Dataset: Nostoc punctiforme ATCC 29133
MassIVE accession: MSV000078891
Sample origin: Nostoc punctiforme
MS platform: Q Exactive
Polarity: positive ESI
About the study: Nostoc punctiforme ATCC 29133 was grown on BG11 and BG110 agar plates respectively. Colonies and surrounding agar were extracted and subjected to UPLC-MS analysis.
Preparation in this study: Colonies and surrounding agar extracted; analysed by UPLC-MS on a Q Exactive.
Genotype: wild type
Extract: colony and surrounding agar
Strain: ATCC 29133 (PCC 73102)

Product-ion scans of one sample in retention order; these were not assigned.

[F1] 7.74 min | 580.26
| m/z | rel. int. |
|---|---|
| 140.0677 | 100 |
| 428.8520 | 20 |
| 446.8621 | 18 |
| 466.9557 | 13 |
| 495.2036 | 7 |
| 388.9808 | 5 |
| 141.0710 | 5 |
| 466.8167 | 5 |
| 465.9935 | 4 |
| 467.9584 | 4 |
| 406.9894 | 4 |
| 463.1779 | 3 |
| 429.8497 | 2 |
| 92.0459 | 2 |

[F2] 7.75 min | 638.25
| m/z | rel. int. |
|---|---|
| 272.0975 | 100 |
| 254.0873 | 33 |
| 156.0508 | 27 |
| 350.8899 | 18 |
| 418.8792 | 15 |
| 273.0995 | 13 |
| 494.8195 | 9 |
| 546.7780 | 6 |
| 547.9497 | 6 |
| 568.7762 | 5 |
| 288.9203 | 4 |
| 550.7756 | 4 |
| 434.1497 | 4 |
| 537.7711 | 4 |

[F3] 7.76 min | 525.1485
| m/z | rel. int. |
|---|---|
| 479.1417 | 100 |
| 461.1310 | 69 |
| 321.0844 | 68 |
| 365.1105 | 56 |
| 279.0739 | 53 |
| 347.0998 | 51 |
| 405.1049 | 49 |
| 480.1451 | 23 |
| 333.0844 | 22 |
| 351.0949 | 21 |
| 247.0480 | 20 |
| 149.0117 | 17 |
| 303.0737 | 17 |
| 462.1345 | 15 |

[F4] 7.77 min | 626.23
| m/z | rel. int. |
|---|---|
| 626.2250 | 100 |
| 260.0747 | 7 |
| 529.9895 | 4 |
| 479.1404 | 3 |
| 365.1090 | 2 |
| 589.9594 | 2 |
| 506.8332 | 2 |
| 360.9911 | 2 |
| 121.9961 | 2 |
| 519.3884 | 2 |
| 488.8201 | 2 |

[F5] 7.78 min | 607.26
| m/z | rel. int. |
|---|---|
| 240.1081 | 100 |
| 196.0822 | 13 |
| 241.1111 | 12 |
| 238.0925 | 12 |
| 239.0958 | 8 |
| 222.0978 | 5 |
| 220.0822 | 2 |
| 197.0867 | 1 |
| 242.1129 | 1 |
| 165.0635 | 1 |

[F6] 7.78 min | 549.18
| m/z | rel. int. |
|---|---|
| 481.1873 | 100 |
| 463.1767 | 63 |
| 482.1897 | 22 |
| 464.1788 | 18 |
| 485.1586 | 18 |
| 157.0830 | 14 |
| 485.3580 | 9 |
| 428.8509 | 9 |
| 350.8896 | 6 |
| 282.9052 | 6 |
| 220.9345 | 3 |
| 90.9771 | 3 |
| 413.2666 | 3 |
| 362.8848 | 3 |

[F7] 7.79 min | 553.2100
| m/z | rel. int. |
|---|---|
| 553.2078 | 100 |
| 350.8902 | 34 |
| 323.1077 | 21 |
| 288.9211 | 20 |
| 521.1801 | 19 |
| 506.8161 | 17 |
| 322.1010 | 15 |
| 444.8371 | 9 |
| 107.9666 | 8 |
| 416.8440 | 7 |
| 507.8160 | 7 |
| 434.8190 | 6 |
| 407.1483 | 6 |
| 220.9334 | 6 |

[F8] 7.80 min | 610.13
| m/z | rel. int. |
|---|---|
| 240.1080 | 100 |
| 355.0677 | 72 |
| 479.1402 | 65 |
| 501.1237 | 46 |
| 489.0563 | 45 |
| 507.0701 | 43 |
| 241.1123 | 42 |
| 242.1122 | 41 |
| 463.1759 | 35 |
| 563.0957 | 34 |
| 345.0152 | 33 |
| 239.0935 | 32 |
| 321.0839 | 25 |
| 356.0685 | 24 |

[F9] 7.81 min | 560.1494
| m/z | rel. int. |
|---|---|
| 479.1415 | 100 |
| 405.1049 | 62 |
| 365.1102 | 53 |
| 347.0995 | 46 |
| 321.0844 | 45 |
| 279.0739 | 36 |
| 542.1378 | 25 |
| 480.1453 | 21 |
| 461.1324 | 12 |
| 149.0113 | 10 |
| 247.0491 | 9 |
| 423.1123 | 8 |
| 363.0949 | 8 |
| 333.0839 | 7 |

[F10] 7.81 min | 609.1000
| m/z | rel. int. |
|---|---|
| 240.1080 | 100 |
| 241.1113 | 64 |
| 479.1404 | 16 |
| 196.0824 | 13 |
| 507.0645 | 13 |
| 355.0695 | 13 |
| 489.0554 | 12 |
| 563.0945 | 11 |
| 345.0140 | 10 |
| 463.1774 | 10 |
| 242.1133 | 9 |
| 239.0956 | 7 |
| 431.0533 | 6 |
| 501.1230 | 6 |

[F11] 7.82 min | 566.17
| m/z | rel. int. |
|---|---|
| 481.1868 | 100 |
| 482.1915 | 22 |
| 201.0861 | 20 |
| 446.8630 | 10 |
| 463.1757 | 10 |
| 183.0757 | 9 |
| 428.8500 | 9 |
| 107.9667 | 2 |
| 429.8470 | 2 |
| 350.8898 | 2 |
| 90.9768 | 2 |
| 430.8521 | 1 |
| 447.8638 | 1 |
| 350.0718 | 1 |

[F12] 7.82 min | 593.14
| m/z | rel. int. |
|---|---|
| 501.1233 | 100 |
| 547.1255 | 40 |
| 483.1139 | 24 |
| 550.2068 | 23 |
| 502.1230 | 22 |
| 355.0677 | 13 |
| 561.1839 | 13 |
| 427.0850 | 12 |
| 479.1421 | 7 |
| 387.0941 | 6 |
| 369.0808 | 6 |
| 285.0078 | 6 |
| 463.1744 | 6 |
| 91.0574 | 5 |

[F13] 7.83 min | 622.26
| m/z | rel. int. |
|---|---|
| 256.1030 | 100 |
| 254.0868 | 58 |
| 238.0919 | 27 |
| 110.0710 | 25 |
| 288.9202 | 22 |
| 350.8900 | 21 |
| 548.1908 | 12 |
| 107.9668 | 10 |
| 264.1165 | 7 |
| 418.1519 | 7 |
| 442.7487 | 7 |
| 404.9726 | 7 |
| 593.3820 | 7 |
| 182.0665 | 7 |

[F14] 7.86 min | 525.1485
| m/z | rel. int. |
|---|---|
| 479.1414 | 100 |
| 321.0842 | 74 |
| 461.1309 | 67 |
| 279.0737 | 58 |
| 365.1103 | 58 |
| 347.0995 | 53 |
| 405.1048 | 45 |
| 333.0841 | 21 |
| 480.1448 | 20 |
| 351.0943 | 20 |
| 149.0116 | 18 |
| 247.0475 | 17 |
| 303.0732 | 15 |
| 363.0955 | 13 |

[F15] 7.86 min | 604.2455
| m/z | rel. int. |
|---|---|
| 238.0924 | 100 |
| 240.1082 | 15 |
| 220.0819 | 13 |
| 239.0950 | 8 |
| 92.0461 | 1 |
| 428.8525 | 1 |
| 196.0825 | 1 |

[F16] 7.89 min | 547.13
| m/z | rel. int. |
|---|---|
| 485.3570 | 100 |
| 157.0829 | 67 |
| 463.1775 | 59 |
| 481.1865 | 37 |
| 428.8520 | 34 |
| 413.2634 | 21 |
| 454.8239 | 19 |
| 220.9338 | 16 |
| 404.9668 | 15 |
| 494.8141 | 15 |
| 476.8072 | 15 |
| 350.8914 | 13 |
| 282.9039 | 8 |
| 110.0711 | 7 |

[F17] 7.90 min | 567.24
| m/z | rel. int. |
|---|---|
| 481.1875 | 100 |
| 201.0862 | 68 |
| 183.0759 | 30 |
| 482.1893 | 23 |
| 428.8527 | 21 |
| 446.8627 | 15 |
| 107.9667 | 9 |
| 463.1780 | 8 |
| 92.0391 | 5 |
| 494.8211 | 5 |
| 483.1895 | 5 |
| 429.8487 | 4 |
| 350.8898 | 4 |
| 220.9329 | 3 |

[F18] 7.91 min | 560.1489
| m/z | rel. int. |
|---|---|
| 479.1411 | 100 |
| 405.1046 | 63 |
| 365.1102 | 51 |
| 347.0998 | 49 |
| 321.0843 | 42 |
| 279.0737 | 40 |
| 542.1390 | 24 |
| 480.1451 | 21 |
| 461.1287 | 13 |
| 288.9208 | 12 |
| 107.9666 | 12 |
| 406.1097 | 11 |
| 363.0948 | 11 |
| 387.0945 | 10 |

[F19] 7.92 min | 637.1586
| m/z | rel. int. |
|---|---|
| 421.0825 | 100 |
| 177.0322 | 98 |
| 272.0979 | 87 |
| 637.1561 | 70 |
| 231.0422 | 47 |
| 358.0509 | 41 |
| 332.0905 | 40 |
| 156.0508 | 38 |
| 243.0421 | 35 |
| 562.1240 | 23 |
| 211.0701 | 19 |
| 235.0190 | 19 |
| 422.0865 | 19 |
| 245.0573 | 17 |

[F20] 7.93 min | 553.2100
| m/z | rel. int. |
|---|---|
| 553.2078 | 100 |
| 350.8910 | 15 |
| 521.1827 | 10 |
| 506.8152 | 10 |
| 288.9210 | 8 |
| 426.8249 | 7 |
| 321.0144 | 6 |
| 407.1495 | 6 |
| 220.9339 | 6 |
| 303.0059 | 5 |
| 398.8324 | 3 |
| 462.8228 | 3 |
| 90.9767 | 3 |
| 434.8188 | 3 |

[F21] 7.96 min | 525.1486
| m/z | rel. int. |
|---|---|
| 479.1418 | 100 |
| 321.0842 | 71 |
| 461.1310 | 60 |
| 365.1104 | 54 |
| 405.1051 | 50 |
| 347.0999 | 48 |
| 279.0742 | 48 |
| 480.1460 | 26 |
| 333.0841 | 22 |
| 351.0953 | 21 |
| 149.0116 | 20 |
| 247.0480 | 16 |
| 303.0731 | 15 |
| 462.1334 | 15 |

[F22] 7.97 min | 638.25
| m/z | rel. int. |
|---|---|
| 272.0977 | 100 |
| 156.0511 | 73 |
| 177.0321 | 35 |
| 421.0820 | 31 |
| 231.0428 | 17 |
| 358.0527 | 14 |
| 332.0894 | 13 |
| 243.0430 | 11 |
| 273.1003 | 11 |
| 235.0197 | 10 |
| 350.8905 | 9 |
| 422.0856 | 9 |
| 245.0575 | 8 |
| 433.0809 | 8 |

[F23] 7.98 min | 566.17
| m/z | rel. int. |
|---|---|
| 201.0862 | 100 |
| 183.0758 | 42 |
| 481.1874 | 20 |
| 428.8525 | 6 |
| 482.1907 | 6 |
| 446.8612 | 5 |
| 169.0602 | 5 |
| 101.0597 | 3 |
| 173.0800 | 3 |
| 141.0543 | 3 |
| 155.0697 | 2 |
| 429.8508 | 2 |
| 81.0339 | 1 |
| 282.9043 | 1 |

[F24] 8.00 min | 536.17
| m/z | rel. int. |
|---|---|
| 299.0603 | 100 |
| 421.9561 | 33 |
| 321.0150 | 30 |
| 136.0615 | 29 |
| 404.9688 | 28 |
| 167.0545 | 27 |
| 495.1360 | 27 |
| 300.0605 | 25 |
| 303.0050 | 24 |
| 107.9669 | 22 |
| 452.8211 | 19 |
| 415.0331 | 19 |
| 495.7961 | 19 |
| 92.0461 | 16 |

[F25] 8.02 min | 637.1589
| m/z | rel. int. |
|---|---|
| 272.0980 | 100 |
| 156.0512 | 61 |
| 421.0822 | 37 |
| 177.0319 | 21 |
| 637.1520 | 21 |
| 553.2072 | 21 |
| 231.0422 | 20 |
| 332.0886 | 9 |
| 508.1149 | 7 |
| 507.8322 | 6 |
| 376.0479 | 6 |
| 243.0422 | 6 |
| 520.7562 | 6 |
| 212.2536 | 5 |

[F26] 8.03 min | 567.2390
| m/z | rel. int. |
|---|---|
| 201.0862 | 100 |
| 183.0758 | 47 |
| 481.1864 | 11 |
| 202.0898 | 9 |
| 169.0600 | 6 |
| 428.8520 | 5 |
| 446.8636 | 4 |
| 101.0597 | 3 |
| 173.0803 | 3 |
| 482.1901 | 3 |
| 184.0788 | 3 |
| 107.9667 | 2 |
| 141.0541 | 2 |
| 463.1823 | 1 |

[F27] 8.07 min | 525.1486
| m/z | rel. int. |
|---|---|
| 479.1416 | 100 |
| 321.0843 | 74 |
| 461.1310 | 63 |
| 365.1102 | 57 |
| 279.0740 | 56 |
| 405.1051 | 48 |
| 347.1001 | 47 |
| 485.3564 | 36 |
| 351.0948 | 25 |
| 480.1462 | 24 |
| 363.0939 | 21 |
| 333.0849 | 20 |
| 303.0736 | 18 |
| 149.0117 | 17 |

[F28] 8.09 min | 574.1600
| m/z | rel. int. |
|---|---|
| 479.1431 | 100 |
| 405.1067 | 49 |
| 365.1100 | 40 |
| 347.0995 | 37 |
| 279.0741 | 37 |
| 506.8178 | 35 |
| 362.8841 | 32 |
| 232.9264 | 30 |
| 321.0839 | 26 |
| 380.8947 | 25 |
| 542.1346 | 23 |
| 250.9375 | 20 |
| 480.1444 | 20 |
| 107.9666 | 12 |

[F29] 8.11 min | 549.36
| m/z | rel. int. |
|---|---|
| 485.3565 | 100 |
| 486.3599 | 38 |
| 463.1774 | 16 |
| 481.1890 | 12 |
| 157.0827 | 11 |
| 487.3626 | 8 |
| 102.0912 | 7 |
| 428.8482 | 5 |
| 482.1901 | 2 |
| 350.8915 | 2 |
| 452.8356 | 2 |
| 370.9930 | 2 |
| 90.9768 | 2 |
| 302.1958 | 2 |

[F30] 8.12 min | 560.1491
| m/z | rel. int. |
|---|---|
| 479.1423 | 100 |
| 365.1088 | 56 |
| 405.1042 | 55 |
| 347.0999 | 54 |
| 321.0827 | 41 |
| 279.0730 | 35 |
| 107.9668 | 25 |
| 542.1321 | 18 |
| 480.1447 | 18 |
| 288.9198 | 12 |
| 385.9613 | 10 |
| 417.9345 | 9 |
| 247.0468 | 8 |
| 461.1309 | 7 |

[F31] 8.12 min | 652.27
| m/z | rel. int. |
|---|---|
| 254.0872 | 100 |
| 286.1128 | 83 |
| 110.0712 | 26 |
| 287.1201 | 8 |
| 494.8166 | 7 |
| 519.8019 | 7 |
| 236.0769 | 6 |
| 350.8914 | 6 |
| 255.0919 | 6 |
| 548.9180 | 5 |
| 210.0605 | 5 |
| 110.8702 | 5 |
| 264.2599 | 5 |
| 61.9192 | 4 |

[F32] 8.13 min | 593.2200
| m/z | rel. int. |
|---|---|
| 561.1884 | 100 |
| 593.2137 | 53 |
| 501.1237 | 35 |
| 562.1909 | 17 |
| 547.1281 | 15 |
| 355.0680 | 7 |
| 483.1113 | 6 |
| 288.9212 | 6 |
| 506.8177 | 5 |
| 463.1770 | 5 |
| 389.1418 | 5 |
| 285.0064 | 5 |
| 387.0897 | 4 |
| 502.1221 | 4 |

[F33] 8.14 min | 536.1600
| m/z | rel. int. |
|---|---|
| 299.0607 | 100 |
| 167.0544 | 37 |
| 404.9696 | 27 |
| 421.9551 | 27 |
| 303.0053 | 26 |
| 107.9668 | 24 |
| 415.0327 | 22 |
| 321.0158 | 19 |
| 239.0930 | 19 |
| 300.0619 | 18 |
| 384.9591 | 10 |
| 359.0244 | 9 |
| 506.8165 | 9 |
| 467.7997 | 8 |

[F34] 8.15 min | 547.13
| m/z | rel. int. |
|---|---|
| 485.3557 | 100 |
| 157.0827 | 49 |
| 463.1771 | 37 |
| 404.9673 | 20 |
| 413.2634 | 19 |
| 428.8521 | 17 |
| 476.8067 | 13 |
| 350.8903 | 12 |
| 454.8260 | 10 |
| 282.9034 | 10 |
| 494.8159 | 9 |
| 90.9768 | 5 |
| 102.0909 | 5 |
| 481.1854 | 5 |

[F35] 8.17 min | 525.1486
| m/z | rel. int. |
|---|---|
| 479.1414 | 100 |
| 461.1310 | 67 |
| 321.0843 | 65 |
| 365.1103 | 52 |
| 279.0739 | 51 |
| 405.1047 | 46 |
| 347.0995 | 46 |
| 351.0941 | 23 |
| 480.1444 | 22 |
| 149.0117 | 19 |
| 333.0844 | 19 |
| 247.0478 | 15 |
| 303.0724 | 14 |
| 462.1373 | 12 |

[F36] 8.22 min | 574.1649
| m/z | rel. int. |
|---|---|
| 479.1414 | 100 |
| 405.1049 | 54 |
| 365.1104 | 46 |
| 347.1002 | 44 |
| 321.0838 | 36 |
| 279.0740 | 35 |
| 542.1383 | 33 |
| 480.1455 | 25 |
| 461.1306 | 13 |
| 423.1153 | 9 |
| 362.8860 | 9 |
| 149.0121 | 9 |
| 363.0955 | 9 |
| 406.1085 | 8 |

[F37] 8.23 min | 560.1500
| m/z | rel. int. |
|---|---|
| 479.1418 | 100 |
| 405.1057 | 54 |
| 365.1085 | 54 |
| 321.0846 | 40 |
| 385.9617 | 37 |
| 279.0741 | 33 |
| 417.9341 | 30 |
| 347.0987 | 30 |
| 288.9211 | 25 |
| 480.1438 | 24 |
| 469.9350 | 23 |
| 111.0444 | 11 |
| 92.0467 | 10 |
| 384.9565 | 10 |

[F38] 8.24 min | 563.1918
| m/z | rel. int. |
|---|---|
| 495.2026 | 100 |
| 463.1765 | 35 |
| 496.2062 | 22 |
| 404.9658 | 14 |
| 464.1796 | 9 |
| 404.8507 | 6 |
| 471.8161 | 5 |
| 485.1591 | 4 |
| 92.0394 | 3 |
| 526.9133 | 2 |
| 107.9666 | 2 |
| 191.0292 | 2 |
| 466.9605 | 2 |
| 476.8110 | 2 |

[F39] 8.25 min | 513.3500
| m/z | rel. int. |
|---|---|
| 513.3515 | 100 |
| 444.8371 | 68 |
| 416.8423 | 43 |
| 426.8276 | 40 |
| 450.8383 | 34 |
| 466.9593 | 34 |
| 102.0913 | 32 |
| 398.8337 | 23 |
| 282.9033 | 21 |
| 236.0432 | 14 |
| 511.1743 | 13 |
| 404.9672 | 13 |
| 92.0460 | 11 |
| 468.8508 | 9 |

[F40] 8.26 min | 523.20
| m/z | rel. int. |
|---|---|
| 479.1414 | 100 |
| 461.1309 | 59 |
| 321.0841 | 53 |
| 365.1102 | 48 |
| 279.0737 | 43 |
| 405.1047 | 42 |
| 347.0996 | 41 |
| 523.1977 | 19 |
| 351.0946 | 19 |
| 333.0842 | 17 |
| 149.0116 | 13 |
| 303.0731 | 13 |
| 247.0479 | 12 |
| 363.0940 | 10 |

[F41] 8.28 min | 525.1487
| m/z | rel. int. |
|---|---|
| 479.1416 | 100 |
| 321.0843 | 66 |
| 461.1308 | 63 |
| 365.1103 | 55 |
| 279.0739 | 54 |
| 347.0996 | 52 |
| 405.1048 | 51 |
| 480.1452 | 24 |
| 333.0842 | 20 |
| 351.0945 | 20 |
| 149.0115 | 19 |
| 247.0477 | 16 |
| 303.0733 | 16 |
| 462.1345 | 14 |

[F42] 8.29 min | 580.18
| m/z | rel. int. |
|---|---|
| 495.2027 | 100 |
| 428.8516 | 31 |
| 446.8624 | 29 |
| 466.9574 | 28 |
| 496.2057 | 24 |
| 463.1769 | 20 |
| 140.0677 | 15 |
| 388.9804 | 10 |
| 464.8717 | 8 |
| 406.9909 | 7 |
| 447.8623 | 6 |
| 484.9652 | 6 |
| 429.8502 | 5 |
| 467.9594 | 5 |

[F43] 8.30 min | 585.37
| m/z | rel. int. |
|---|---|
| 585.3715 | 100 |
| 284.1833 | 30 |
| 157.0830 | 30 |
| 107.9668 | 29 |
| 184.1689 | 29 |
| 370.9926 | 28 |
| 511.8084 | 26 |
| 92.0460 | 16 |
| 404.9706 | 15 |
| 102.0911 | 15 |
| 202.1066 | 13 |
| 408.0829 | 12 |
| 522.7859 | 12 |
| 387.9847 | 11 |

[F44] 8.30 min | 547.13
| m/z | rel. int. |
|---|---|
| 157.0828 | 100 |
| 463.1775 | 57 |
| 413.2640 | 39 |
| 404.9667 | 38 |
| 485.3562 | 35 |
| 428.8489 | 15 |
| 472.9527 | 14 |
| 350.8900 | 11 |
| 219.0525 | 11 |
| 92.0389 | 9 |
| 110.0711 | 7 |
| 479.1393 | 7 |
| 282.9034 | 6 |
| 414.2691 | 6 |

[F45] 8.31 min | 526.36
| m/z | rel. int. |
|---|---|
| 479.1414 | 100 |
| 321.0842 | 77 |
| 461.1309 | 70 |
| 365.1101 | 61 |
| 279.0741 | 61 |
| 347.0995 | 59 |
| 405.1047 | 50 |
| 102.0914 | 35 |
| 480.1445 | 30 |
| 351.0949 | 29 |
| 333.0840 | 26 |
| 149.0117 | 23 |
| 247.0475 | 20 |
| 303.0731 | 16 |

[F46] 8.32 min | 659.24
| m/z | rel. int. |
|---|---|
| 479.1420 | 100 |
| 466.9579 | 24 |
| 525.1455 | 23 |
| 405.1050 | 20 |
| 480.1428 | 18 |
| 461.1297 | 18 |
| 321.0838 | 18 |
| 110.0715 | 10 |
| 365.1129 | 9 |
| 347.0992 | 9 |
| 279.0726 | 9 |
| 463.1737 | 8 |
| 501.1228 | 6 |
| 632.2065 | 6 |

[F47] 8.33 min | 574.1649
| m/z | rel. int. |
|---|---|
| 479.1416 | 100 |
| 405.1057 | 67 |
| 365.1099 | 56 |
| 347.0992 | 49 |
| 321.0850 | 41 |
| 279.0742 | 37 |
| 480.1450 | 34 |
| 542.1386 | 33 |
| 362.8839 | 24 |
| 232.9265 | 21 |
| 506.8169 | 19 |
| 461.1290 | 15 |
| 250.9369 | 9 |
| 107.9669 | 9 |

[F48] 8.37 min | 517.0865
| m/z | rel. int. |
|---|---|
| 408.0839 | 100 |
| 409.0866 | 21 |
| 428.8400 | 18 |
| 107.9666 | 12 |
| 446.8489 | 12 |
| 321.0153 | 12 |
| 303.0063 | 12 |
| 353.1272 | 11 |
| 338.0049 | 9 |
| 387.9821 | 9 |
| 267.9278 | 8 |
| 157.0829 | 8 |
| 407.8235 | 8 |
| 404.9668 | 7 |

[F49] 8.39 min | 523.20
| m/z | rel. int. |
|---|---|
| 523.1976 | 100 |
| 479.1407 | 17 |
| 461.1298 | 13 |
| 279.0754 | 10 |
| 321.0839 | 10 |
| 347.1018 | 9 |
| 365.1110 | 9 |
| 405.1037 | 7 |
| 282.9044 | 7 |
| 107.9667 | 6 |
| 155.0810 | 6 |
| 300.9139 | 6 |
| 408.9572 | 6 |
| 140.0704 | 6 |

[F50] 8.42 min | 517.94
| m/z | rel. int. |
|---|---|
| 408.0834 | 100 |
| 404.9677 | 36 |
| 299.0604 | 28 |
| 387.9826 | 23 |
| 303.0043 | 19 |
| 321.0142 | 18 |
| 409.0851 | 17 |
| 107.9668 | 16 |
| 157.0833 | 15 |
| 267.9276 | 12 |
| 353.1251 | 11 |
| 167.0548 | 10 |
| 428.8409 | 8 |
| 338.0063 | 7 |

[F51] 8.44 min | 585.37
| m/z | rel. int. |
|---|---|
| 585.3719 | 100 |
| 102.0914 | 41 |
| 202.1068 | 16 |
| 284.1842 | 15 |
| 479.1417 | 12 |
| 385.2674 | 12 |
| 157.0828 | 9 |
| 539.1663 | 9 |
| 370.9936 | 8 |
| 302.1951 | 6 |
| 485.3568 | 6 |
| 408.0826 | 5 |
| 184.1684 | 4 |
| 511.8078 | 3 |

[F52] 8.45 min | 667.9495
| m/z | rel. int. |
|---|---|
| 667.9469 | 100 |
| 102.0914 | 63 |
| 517.3525 | 18 |
| 551.9125 | 18 |
| 517.8535 | 14 |
| 184.1686 | 12 |
| 385.2685 | 11 |
| 586.8791 | 10 |
| 476.3123 | 8 |
| 359.0273 | 8 |
| 476.8134 | 5 |
| 157.0830 | 5 |
| 604.8851 | 4 |
| 471.1323 | 4 |

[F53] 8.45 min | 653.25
| m/z | rel. int. |
|---|---|
| 287.0971 | 100 |
| 269.0877 | 45 |
| 243.0712 | 27 |
| 157.0828 | 19 |
| 92.0388 | 16 |
| 350.8920 | 13 |
| 387.9844 | 12 |
| 211.0450 | 11 |
| 288.1003 | 8 |
| 110.0716 | 7 |
| 173.0789 | 6 |
| 185.0639 | 6 |
| 311.2065 | 6 |
| 251.0775 | 6 |

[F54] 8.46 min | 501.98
| m/z | rel. int. |
|---|---|
| 408.0830 | 100 |
| 370.9924 | 56 |
| 342.9976 | 48 |
| 157.0831 | 33 |
| 391.0946 | 29 |
| 232.9272 | 28 |
| 303.0046 | 23 |
| 409.0880 | 22 |
| 107.9667 | 19 |
| 250.9376 | 19 |
| 135.0647 | 18 |
| 321.0167 | 18 |
| 350.8922 | 18 |
| 338.0064 | 17 |

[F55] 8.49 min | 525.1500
| m/z | rel. int. |
|---|---|
| 523.1975 | 100 |
| 102.0914 | 15 |
| 157.0830 | 8 |
| 107.9669 | 5 |
| 220.9332 | 5 |
| 479.1407 | 4 |
| 288.9206 | 4 |
| 461.1286 | 4 |
| 236.0415 | 3 |
| 140.0701 | 3 |
| 389.0596 | 3 |
| 158.0808 | 3 |
| 365.1096 | 3 |
| 305.9116 | 2 |

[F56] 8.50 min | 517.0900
| m/z | rel. int. |
|---|---|
| 408.0834 | 100 |
| 428.8382 | 18 |
| 387.9825 | 12 |
| 409.0860 | 12 |
| 446.8515 | 12 |
| 353.1263 | 11 |
| 107.9670 | 11 |
| 471.1308 | 11 |
| 429.8397 | 9 |
| 303.0040 | 9 |
| 321.0155 | 9 |
| 404.9683 | 9 |
| 157.0828 | 9 |
| 338.0050 | 7 |

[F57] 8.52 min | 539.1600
| m/z | rel. int. |
|---|---|
| 428.8523 | 100 |
| 446.8622 | 66 |
| 102.0914 | 52 |
| 406.0486 | 41 |
| 157.0825 | 36 |
| 107.9667 | 24 |
| 282.9044 | 24 |
| 300.9141 | 22 |
| 429.8521 | 22 |
| 303.0051 | 22 |
| 173.0550 | 20 |
| 339.0834 | 20 |
| 452.8266 | 20 |
| 448.8594 | 19 |

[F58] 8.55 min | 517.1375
| m/z | rel. int. |
|---|---|
| 408.0834 | 100 |
| 471.1310 | 46 |
| 428.8398 | 36 |
| 489.1383 | 23 |
| 353.1264 | 23 |
| 446.8523 | 21 |
| 267.9261 | 20 |
| 409.0860 | 18 |
| 299.0603 | 18 |
| 107.9667 | 17 |
| 387.9823 | 17 |
| 321.0157 | 17 |
| 303.0040 | 16 |
| 404.9676 | 15 |

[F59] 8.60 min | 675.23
| m/z | rel. int. |
|---|---|
| 309.0787 | 100 |
| 675.2285 | 63 |
| 643.2034 | 55 |
| 471.1336 | 21 |
| 92.0462 | 20 |
| 244.1270 | 14 |
| 265.0530 | 13 |
| 439.1074 | 12 |
| 107.9667 | 10 |
| 277.0537 | 9 |
| 389.1393 | 8 |
| 644.2057 | 8 |
| 534.9224 | 7 |
| 287.2164 | 7 |

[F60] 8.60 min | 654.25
| m/z | rel. int. |
|---|---|
| 287.0972 | 100 |
| 269.0866 | 43 |
| 243.0715 | 38 |
| 211.0449 | 23 |
| 288.0988 | 21 |
| 101.0597 | 11 |
| 141.0538 | 10 |
| 197.0296 | 9 |
| 212.0658 | 9 |
| 185.0657 | 9 |
| 173.0808 | 8 |
| 92.0393 | 4 |
| 155.0695 | 4 |
| 237.0613 | 4 |

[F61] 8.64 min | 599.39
| m/z | rel. int. |
|---|---|
| 599.3876 | 100 |
| 216.1224 | 42 |
| 184.1690 | 40 |
| 298.1996 | 35 |
| 102.0914 | 31 |
| 385.2679 | 16 |
| 302.1967 | 9 |
| 499.2986 | 8 |
| 202.1067 | 4 |
| 107.9668 | 4 |
| 123.1164 | 3 |
| 483.8134 | 3 |
| 217.1254 | 3 |
| 299.2035 | 3 |

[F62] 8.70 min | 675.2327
| m/z | rel. int. |
|---|---|
| 309.0790 | 100 |
| 675.2290 | 82 |
| 643.2048 | 75 |
| 265.0536 | 39 |
| 92.0397 | 22 |
| 644.2095 | 21 |
| 389.1407 | 20 |
| 471.1305 | 20 |
| 439.1036 | 19 |
| 233.0273 | 18 |
| 277.0531 | 7 |
| 536.9111 | 6 |
| 652.6112 | 5 |
| 460.4740 | 5 |

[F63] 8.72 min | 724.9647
| m/z | rel. int. |
|---|---|
| 724.9644 | 100 |
| 216.1214 | 36 |
| 102.0913 | 34 |
| 617.9022 | 22 |
| 517.3552 | 21 |
| 618.4033 | 16 |
| 476.8131 | 8 |
| 476.3135 | 8 |
| 618.9052 | 8 |
| 184.1691 | 7 |
| 574.8696 | 7 |
| 574.3673 | 7 |
| 633.7339 | 6 |
| 350.8888 | 6 |

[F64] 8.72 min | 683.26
| m/z | rel. int. |
|---|---|
| 285.0821 | 100 |
| 171.0513 | 55 |
| 107.9666 | 17 |
| 317.1079 | 15 |
| 350.8907 | 14 |
| 189.0606 | 12 |
| 186.0504 | 10 |
| 253.0549 | 10 |
| 359.0245 | 9 |
| 181.8544 | 9 |
| 614.9538 | 8 |
| 190.7689 | 8 |
| 513.0656 | 8 |
| 447.6765 | 8 |

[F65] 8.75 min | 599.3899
| m/z | rel. int. |
|---|---|
| 599.3873 | 100 |
| 102.0914 | 78 |
| 216.1220 | 41 |
| 298.1998 | 31 |
| 385.2671 | 18 |
| 184.1687 | 18 |
| 123.1164 | 10 |
| 302.1952 | 9 |
| 416.2281 | 8 |
| 483.8096 | 8 |
| 107.9666 | 6 |
| 166.1584 | 4 |
| 202.1060 | 3 |
| 467.3453 | 3 |

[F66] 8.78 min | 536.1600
| m/z | rel. int. |
|---|---|
| 299.0605 | 100 |
| 167.0546 | 34 |
| 107.9668 | 29 |
| 321.0157 | 27 |
| 303.0034 | 24 |
| 421.9570 | 23 |
| 300.0617 | 19 |
| 404.9675 | 17 |
| 495.7985 | 11 |
| 506.8163 | 10 |
| 421.8387 | 10 |
| 415.0341 | 10 |
| 452.8250 | 10 |
| 384.9554 | 9 |

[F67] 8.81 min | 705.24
| m/z | rel. int. |
|---|---|
| 523.1978 | 100 |
| 524.2020 | 17 |
| 673.2115 | 15 |
| 705.2357 | 12 |
| 483.9297 | 4 |
| 455.3346 | 4 |
| 282.9850 | 4 |
| 243.1513 | 4 |
| 128.8777 | 3 |
| 73.0450 | 3 |

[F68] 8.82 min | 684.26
| m/z | rel. int. |
|---|---|
| 285.0817 | 100 |
| 171.0506 | 41 |
| 189.0603 | 18 |
| 241.0552 | 17 |
| 286.0845 | 14 |
| 317.1073 | 11 |
| 253.0552 | 11 |
| 186.0503 | 9 |
| 359.0272 | 9 |
| 88.0396 | 7 |
| 101.0595 | 6 |
| 146.0808 | 4 |
| 281.0869 | 4 |
| 183.0504 | 4 |

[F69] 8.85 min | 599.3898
| m/z | rel. int. |
|---|---|
| 599.3875 | 100 |
| 102.0914 | 86 |
| 385.2680 | 35 |
| 298.2002 | 35 |
| 216.1223 | 31 |
| 416.2263 | 10 |
| 123.1167 | 10 |
| 184.1688 | 8 |
| 386.2716 | 7 |
| 299.2034 | 7 |
| 202.1069 | 7 |
| 302.1945 | 6 |
| 103.0948 | 4 |
| 84.0811 | 4 |

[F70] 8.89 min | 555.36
| m/z | rel. int. |
|---|---|
| 555.3616 | 100 |
| 362.8845 | 60 |
| 444.8395 | 44 |
| 380.8952 | 44 |
| 298.1997 | 38 |
| 474.8333 | 35 |
| 350.8918 | 34 |
| 288.9201 | 26 |
| 423.3184 | 24 |
| 426.8275 | 24 |
| 107.9668 | 22 |
| 464.8136 | 20 |
| 492.8441 | 19 |
| 416.8434 | 16 |

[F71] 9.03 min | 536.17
| m/z | rel. int. |
|---|---|
| 299.0606 | 100 |
| 300.0606 | 32 |
| 167.0548 | 32 |
| 107.9668 | 26 |
| 404.9691 | 26 |
| 415.0338 | 19 |
| 452.8272 | 19 |
| 506.8137 | 19 |
| 321.0164 | 18 |
| 421.9585 | 11 |
| 421.8398 | 9 |
| 250.9370 | 9 |
| 86.0971 | 8 |
| 284.9185 | 8 |

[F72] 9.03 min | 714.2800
| m/z | rel. int. |
|---|---|
| 283.0656 | 100 |
| 315.0919 | 95 |
| 197.0295 | 33 |
| 257.0507 | 29 |
| 186.0501 | 28 |
| 171.0506 | 23 |
| 316.0958 | 23 |
| 284.0683 | 17 |
| 144.0648 | 16 |
| 86.0966 | 6 |
| 258.0544 | 5 |
| 155.0698 | 4 |
| 130.0493 | 4 |
| 539.3172 | 4 |

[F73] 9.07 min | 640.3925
| m/z | rel. int. |
|---|---|
| 216.1220 | 100 |
| 391.7428 | 50 |
| 640.3902 | 48 |
| 533.3318 | 44 |
| 533.8361 | 36 |
| 298.1997 | 36 |
| 432.7773 | 30 |
| 123.1167 | 26 |
| 526.7917 | 24 |
| 433.2815 | 21 |
| 350.8900 | 21 |
| 392.2425 | 20 |
| 485.2838 | 20 |
| 508.7789 | 20 |

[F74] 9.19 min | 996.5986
| m/z | rel. int. |
|---|---|
| 216.1221 | 100 |
| 581.3738 | 21 |
| 996.5956 | 17 |
| 298.2010 | 11 |
| 782.4703 | 10 |
| 217.1245 | 6 |
| 84.0809 | 6 |
| 468.5579 | 5 |
| 652.1545 | 5 |
| 296.2208 | 5 |
| 781.5472 | 5 |
| 566.0577 | 5 |
| 123.1164 | 5 |
| 290.6960 | 5 |

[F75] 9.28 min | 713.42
| m/z | rel. int. |
|---|---|
| 216.1223 | 100 |
| 713.4170 | 28 |
| 298.2000 | 28 |
| 283.0656 | 23 |
| 315.0919 | 18 |
| 499.2974 | 10 |
| 144.0650 | 10 |
| 123.1164 | 9 |
| 107.9669 | 8 |
| 217.1257 | 6 |
| 292.3264 | 5 |
| 415.1441 | 5 |
| 459.2679 | 5 |
| 443.0068 | 5 |

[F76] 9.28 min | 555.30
| m/z | rel. int. |
|---|---|
| 555.2969 | 100 |
| 362.8847 | 61 |
| 380.8959 | 49 |
| 444.8362 | 42 |
| 350.8916 | 35 |
| 107.9669 | 35 |
| 474.8312 | 31 |
| 288.9193 | 25 |
| 492.8414 | 24 |
| 426.8281 | 21 |
| 416.8450 | 19 |
| 232.9276 | 16 |
| 464.8140 | 15 |
| 220.9335 | 13 |

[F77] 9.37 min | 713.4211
| m/z | rel. int. |
|---|---|
| 216.1222 | 100 |
| 298.2003 | 41 |
| 713.4205 | 26 |
| 499.3032 | 23 |
| 123.1167 | 15 |
| 500.3022 | 5 |
| 217.1265 | 5 |
| 86.0967 | 5 |
| 166.1584 | 4 |
| 84.0810 | 4 |
| 285.1788 | 4 |
| 299.2025 | 3 |
| 391.2918 | 3 |
| 143.8486 | 2 |

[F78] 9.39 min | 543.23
| m/z | rel. int. |
|---|---|
| 497.2253 | 100 |
| 498.2289 | 26 |
| 107.9670 | 16 |
| 416.8385 | 7 |
| 86.0967 | 6 |
| 541.2841 | 6 |
| 277.0952 | 4 |
| 110.0712 | 3 |
| 453.1998 | 3 |
| 84.0448 | 3 |
| 388.8417 | 3 |
| 232.9261 | 2 |
| 436.0770 | 2 |
| 305.9113 | 2 |

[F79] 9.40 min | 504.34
| m/z | rel. int. |
|---|---|
| 133.0855 | 100 |
| 89.0600 | 96 |
| 350.8915 | 63 |
| 220.9335 | 36 |
| 416.8350 | 33 |
| 90.9769 | 32 |
| 388.8416 | 29 |
| 177.1113 | 27 |
| 232.9270 | 25 |
| 107.9667 | 21 |
| 250.9372 | 20 |
| 282.9040 | 19 |
| 446.8617 | 18 |
| 428.8530 | 16 |

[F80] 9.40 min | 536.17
| m/z | rel. int. |
|---|---|
| 299.0605 | 100 |
| 107.9670 | 40 |
| 167.0548 | 30 |
| 300.0607 | 27 |
| 415.0341 | 22 |
| 421.8380 | 22 |
| 321.0150 | 18 |
| 466.8177 | 18 |
| 86.0968 | 10 |
| 232.9278 | 10 |
| 421.9566 | 10 |
| 404.9686 | 9 |
| 303.0044 | 9 |
| 302.9290 | 9 |

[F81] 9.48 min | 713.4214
| m/z | rel. int. |
|---|---|
| 216.1222 | 100 |
| 298.1999 | 39 |
| 713.4205 | 23 |
| 499.2997 | 20 |
| 123.1167 | 15 |
| 217.1254 | 12 |
| 500.3019 | 6 |
| 299.2028 | 5 |
| 242.1380 | 5 |
| 166.1584 | 5 |
| 84.0810 | 5 |
| 285.1806 | 4 |
| 202.1066 | 3 |
| 159.0650 | 3 |

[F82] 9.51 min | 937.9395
| m/z | rel. int. |
|---|---|
| 937.9363 | 100 |
| 929.4279 | 24 |
| 923.4293 | 22 |
| 922.9302 | 21 |
| 929.9246 | 18 |
| 921.4171 | 16 |
| 920.9258 | 15 |
| 923.9324 | 14 |
| 936.4333 | 13 |
| 921.9289 | 12 |
| 928.9284 | 12 |
| 930.4260 | 12 |
| 922.4298 | 7 |
| 920.4194 | 6 |

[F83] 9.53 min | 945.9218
| m/z | rel. int. |
|---|---|
| 930.9150 | 100 |
| 931.4131 | 89 |
| 931.9155 | 55 |
| 922.4067 | 25 |
| 945.9153 | 20 |
| 932.4188 | 18 |
| 922.9023 | 17 |
| 937.4146 | 12 |
| 921.9062 | 12 |
| 937.9095 | 11 |
| 923.4045 | 7 |
| 936.9153 | 4 |
| 418.2042 | 3 |
| 858.8883 | 3 |

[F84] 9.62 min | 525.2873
| m/z | rel. int. |
|---|---|
| 525.2859 | 100 |
| 446.8616 | 20 |
| 428.8504 | 17 |
| 107.9666 | 6 |
| 317.9041 | 5 |
| 464.8708 | 4 |
| 299.8939 | 4 |
| 288.9207 | 4 |
| 451.8681 | 3 |
| 282.9034 | 2 |
| 340.9195 | 2 |
| 469.8798 | 1 |
| 464.9355 | 1 |
| 410.8390 | 1 |

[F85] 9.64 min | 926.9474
| m/z | rel. int. |
|---|---|
| 926.9454 | 100 |
| 459.2617 | 5 |
| 614.9022 | 4 |
| 407.4139 | 4 |
| 292.2768 | 3 |
| 281.7906 | 3 |
| 141.1768 | 2 |
| 151.1197 | 2 |

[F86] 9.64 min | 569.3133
| m/z | rel. int. |
|---|---|
| 569.3122 | 100 |
| 350.8912 | 1 |
| 461.8277 | 1 |
| 288.9218 | 1 |

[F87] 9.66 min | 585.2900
| m/z | rel. int. |
|---|---|
| 585.2874 | 100 |
| 511.8095 | 24 |
| 583.2885 | 23 |
| 454.8276 | 20 |
| 568.8311 | 13 |
| 494.8175 | 11 |
| 476.8087 | 11 |
| 452.8269 | 9 |
| 107.9671 | 8 |
| 472.8304 | 4 |
| 545.7668 | 4 |
| 370.9918 | 4 |
| 282.9063 | 4 |
| 426.8333 | 3 |

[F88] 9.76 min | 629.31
| m/z | rel. int. |
|---|---|
| 629.3124 | 100 |
| 627.3152 | 15 |
| 107.9669 | 14 |
| 92.0460 | 14 |
| 519.8978 | 9 |
| 430.8686 | 8 |
| 288.7741 | 8 |
| 150.8537 | 7 |
| 538.7704 | 7 |
| 215.1301 | 7 |
| 474.5087 | 7 |
| 341.7580 | 7 |
| 174.8471 | 7 |
| 403.6945 | 7 |

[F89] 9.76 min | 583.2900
| m/z | rel. int. |
|---|---|
| 583.2910 | 100 |
| 466.8189 | 15 |
| 452.8237 | 8 |
| 282.9033 | 6 |
| 107.9666 | 5 |
| 492.8169 | 3 |
| 474.8275 | 3 |
| 468.8191 | 2 |
| 494.8119 | 2 |
| 513.8104 | 2 |
| 380.8970 | 2 |
| 514.8169 | 2 |
| 362.8840 | 2 |
| 512.7999 | 2 |

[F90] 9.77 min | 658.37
| m/z | rel. int. |
|---|---|
| 657.3640 | 100 |
| 658.3674 | 40 |
| 658.4832 | 1 |

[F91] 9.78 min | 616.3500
| m/z | rel. int. |
|---|---|
| 614.3414 | 100 |
| 616.3492 | 14 |
| 350.8918 | 12 |
| 107.9670 | 12 |
| 282.9036 | 4 |
| 90.9772 | 4 |
| 483.8058 | 4 |
| 529.9870 | 4 |
| 86.0968 | 3 |
| 500.8039 | 3 |
| 220.9347 | 3 |
| 362.8835 | 3 |
| 216.1222 | 3 |
| 479.2855 | 3 |
